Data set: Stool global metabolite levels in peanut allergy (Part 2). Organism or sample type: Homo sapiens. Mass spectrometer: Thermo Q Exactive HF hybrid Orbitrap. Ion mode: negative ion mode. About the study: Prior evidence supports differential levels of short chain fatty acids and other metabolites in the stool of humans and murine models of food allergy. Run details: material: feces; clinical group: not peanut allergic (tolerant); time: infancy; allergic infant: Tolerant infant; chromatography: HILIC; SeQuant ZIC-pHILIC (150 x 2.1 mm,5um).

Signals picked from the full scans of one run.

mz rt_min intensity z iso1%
207.0503 0.05 2.0e5 - -
401.2906 0.05 1.2e5 - -
191.0552 0.05 5.6e4 - -
109.0285 0.05 5.2e4 - -
177.0399 0.05 4.8e4 - -
152.0823 0.10 1.2e5 - -
119.0342 0.10 6.2e4 - -
144.0449 0.10 5.7e4 - -
89.2230 0.10 4.2e4 - -
225.0611 0.10 3.9e4 - -
136.0760 0.13 2.2e5 - -
135.0444 0.13 2.1e5 - -
80.9641 0.13 1.6e5 - -
179.0555 0.13 1.6e5 - -
131.0898 0.13 1.5e5 - -
135.0655 0.13 1.4e5 - -
100.0394 0.13 1.4e5 - -
277.2170 0.13 1.2e5 1 20
253.2172 0.13 9.8e4 - -
110.0239 0.13 9.6e4 - -
150.0553 0.13 9.6e4 - -
355.2847 0.13 9.0e4 1 13
148.0429 0.13 8.5e4 - -
113.0347 0.13 7.9e4 - -
134.0465 0.13 7.7e4 - -
127.0392 0.13 7.5e4 - -
144.0661 0.13 7.2e4 - -
171.1130 0.13 6.9e4 - -
154.0504 0.13 6.6e4 - -
233.1040 0.13 6.5e4 - -
181.0707 0.13 6.4e4 - -
299.2589 0.13 6.3e4 - -
127.0503 0.13 6.0e4 - -
149.0602 0.13 5.9e4 - -
137.1038 0.13 5.9e4 - -
108.0446 0.13 5.8e4 - -
98.9658 0.13 5.7e4 - -
184.0607 0.13 5.7e4 - -
297.2433 0.13 5.6e4 - -
121.0499 0.13 5.3e4 - -
